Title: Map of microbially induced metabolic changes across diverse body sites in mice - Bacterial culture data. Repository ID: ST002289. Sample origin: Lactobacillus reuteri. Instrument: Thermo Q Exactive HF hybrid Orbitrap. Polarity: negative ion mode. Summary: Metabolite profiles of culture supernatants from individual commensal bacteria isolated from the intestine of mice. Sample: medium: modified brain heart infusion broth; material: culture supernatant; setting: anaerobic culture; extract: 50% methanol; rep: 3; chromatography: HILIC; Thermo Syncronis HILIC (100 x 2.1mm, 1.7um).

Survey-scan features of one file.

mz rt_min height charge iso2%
478.850 6.60 5.4e4 - -
192.928 6.60 3.9e4 - -
488.059 6.60 3.1e4 - -
482.051 6.60 2.9e4 - -
112.995 6.60 2.7e4 - -
349.098 6.60 2.3e4 - -
625.333 6.60 2.1e4 - -
266.937 6.60 1.4e4 - -
618.026 6.60 1.3e4 - -
280.907 6.61 9.8e4 - -
466.077 6.61 6.4e4 1 -
265.936 6.61 4.3e4 - -
546.837 6.61 3.7e4 - -
500.842 6.61 3.4e4 - -
418.879 6.61 2.7e4 - -
432.855 6.61 2.1e4 - -
364.868 6.61 1.8e4 - -
417.885 6.61 1.3e4 - -
84.990 6.62 8.3e4 - -
299.918 6.62 3.0e4 - -
389.145 6.62 1.1e4 - -
112.975 6.63 2.3e4 - -
330.202 6.63 2.0e4 - -
399.090 6.63 1.4e4 - -
159.869 6.64 1.1e5 - -
374.905 6.64 9.4e4 - -
442.892 6.64 6.1e4 - -
390.879 6.64 5.8e4 - -
458.866 6.64 4.8e4 - -
329.110 6.64 4.4e4 - -
226.801 6.64 3.9e4 - -
526.853 6.64 3.8e4 - -
384.860 6.64 2.5e4 - -
460.863 6.64 2.1e4 - -
226.799 6.64 2.0e4 - -
474.840 6.64 1.9e4 - -
542.827 6.64 1.9e4 - -
228.798 6.64 1.5e4 - -
406.853 6.64 1.4e4 - -
322.891 6.65 9.9e4 - -
312.863 6.65 9.0e4 - -
364.876 6.65 8.8e4 - -
308.915 6.65 7.8e4 - -
380.850 6.65 5.0e4 - -
366.873 6.65 4.9e4 - -
144.967 6.65 4.8e4 - -
324.889 6.65 3.1e4 - -
316.873 6.65 3.0e4 - -
376.902 6.65 2.7e4 - -
256.901 6.65 2.5e4 - -
92.920 6.65 2.3e4 - -
338.865 6.65 2.0e4 - -
392.876 6.65 1.8e4 - -
270.878 6.65 1.1e4 - -
136.909 6.66 1.1e5 - -
292.805 6.66 7.1e4 - -
120.927 6.66 6.5e4 - -
183.847 6.66 6.4e4 - -
182.896 6.66 5.7e4 - -
296.799 6.66 4.2e4 - -
138.906 6.66 3.0e4 - -
186.917 6.66 2.4e4 - -
319.081 6.66 2.3e4 - -
310.776 6.66 1.8e4 - -
125.873 6.67 8.5e4 - -
127.870 6.67 4.4e4 - -
522.598 6.67 3.1e4 - -
414.667 6.67 2.3e4 - -
492.594 6.67 1.7e4 - -
297.100 6.67 1.6e4 - -
434.635 6.67 1.4e4 - -
494.591 6.67 1.1e4 - -
558.592 6.68 2.5e4 - -
244.786 6.68 1.4e4 - -
509.923 6.68 1.4e4 - -
302.744 6.69 6.6e4 - -
82.972 6.69 3.8e4 - -
448.666 6.69 3.0e4 - -
183.834 6.69 2.4e4 - -
391.137 6.69 2.0e4 - -
472.625 6.69 1.9e4 - -
321.074 6.69 1.9e4 - -
499.672 6.69 1.5e4 - -
213.870 6.69 1.5e4 - -
222.794 6.69 1.5e4 - -
480.614 6.69 1.5e4 - -
432.638 6.69 1.5e4 - -
177.859 6.69 1.4e4 - -
170.855 6.69 1.4e4 - -
511.920 6.69 1.4e4 - -
524.595 6.69 1.4e4 - -
394.007 6.69 1.4e4 - -
460.646 6.70 1.0e5 - -
228.812 6.70 1.0e5 - -
444.672 6.70 9.8e4 - -
442.675 6.70 8.9e4 - -
518.604 6.70 8.6e4 - -
388.711 6.70 8.6e4 - -
458.649 6.70 8.5e4 - -
346.726 6.70 8.5e4 - -
298.750 6.70 7.7e4 - -
462.643 6.70 7.0e4 - -
214.835 6.70 7.0e4 - -
170.854 6.70 6.7e4 - -
516.607 6.70 6.6e4 - -
404.684 6.70 6.5e4 - -
520.601 6.70 6.3e4 - -
418.661 6.70 6.2e4 - -
382.719 6.70 6.1e4 - -
446.669 6.70 5.9e4 - -
360.703 6.70 5.9e4 - -
398.693 6.70 5.7e4 - -
112.897 6.70 5.7e4 - -
500.633 6.70 5.6e4 - -
380.030 6.70 5.5e4 - -
416.664 6.70 5.2e4 - -
576.563 6.70 5.1e4 - -
578.560 6.70 5.1e4 - -
156.877 6.70 4.6e4 - -
474.622 6.70 4.1e4 - -
274.791 6.70 4.1e4 - -
221.902 6.70 3.9e4 - -
574.566 6.70 3.7e4 - -
536.575 6.70 3.6e4 - -
356.709 6.70 3.6e4 - -
321.078 6.70 3.6e4 - -
534.578 6.70 3.6e4 - -
592.537 6.70 3.5e4 - -
594.534 6.70 3.4e4 - -
464.640 6.70 3.4e4 - -
456.652 6.70 3.4e4 - -
478.617 6.70 3.4e4 - -
420.658 6.70 3.2e4 - -
242.789 6.70 3.2e4 - -
240.792 6.70 3.1e4 - -
348.723 6.70 2.8e4 - -
362.700 6.70 2.8e4 - -
634.521 6.70 2.6e4 - -
184.831 6.70 2.5e4 - -
182.834 6.70 2.4e4 - -
493.950 6.70 2.3e4 - -
514.610 6.70 2.1e4 - -
451.965 6.70 2.0e4 - -
513.649 6.70 1.9e4 - -
180.859 6.70 1.8e4 - -
211.873 6.70 1.7e4 - -
553.905 6.70 1.7e4 - -
632.524 6.70 1.7e4 - -
439.985 6.70 1.7e4 - -
652.492 6.70 1.7e4 - -
650.495 6.70 1.6e4 - -
478.148 6.70 1.5e4 - -
439.716 6.70 1.4e4 - -
338.710 6.70 1.4e4 - -
199.751 6.70 1.4e4 - -
497.944 6.70 1.3e4 - -
382.027 6.70 1.3e4 - -
490.596 6.70 1.3e4 - -
530.584 6.70 1.2e4 - -
379.036 6.70 1.1e4 - -
358.706 6.71 6.2e4 - -
136.861 6.71 5.4e4 - -
203.798 6.71 3.8e4 - -
495.947 6.71 2.9e4 - -
304.741 6.71 2.7e4 - -
332.749 6.71 2.6e4 - -
390.708 6.71 2.5e4 - -
138.859 6.71 2.4e4 - -
590.539 6.71 2.4e4 - -
596.531 6.71 2.3e4 - -
164.796 6.71 2.2e4 - -
178.858 6.71 1.9e4 - -
610.507 6.71 1.5e4 - -
223.899 6.71 1.4e4 - -
453.962 6.71 1.4e4 - -
174.860 6.71 1.4e4 - -
620.544 6.71 1.3e4 - -
638.515 6.71 1.3e4 - -
618.547 6.71 1.2e4 - -
569.879 6.71 1.2e4 - -
209.833 6.72 6.3e4 - -
532.581 6.72 2.8e4 - -
159.844 6.72 1.4e4 - -
102.019 6.72 1.1e4 - -
80.975 6.73 8.8e4 - -
378.033 6.73 8.8e4 - -
502.630 6.73 7.7e4 - -
217.029 6.73 5.6e4 - -
560.589 6.73 3.5e4 - -
220.797 6.73 2.5e4 - -
324.933 6.73 2.4e4 - -
200.047 6.73 2.3e4 - -
92.935 6.73 2.0e4 - -
397.244 6.73 2.0e4 - -
92.922 6.73 1.9e4 - -
218.800 6.73 1.8e4 - -
608.511 6.73 1.7e4 - -
92.933 6.73 1.6e4 - -
94.931 6.73 1.3e4 - -
203.843 6.73 1.3e4 - -
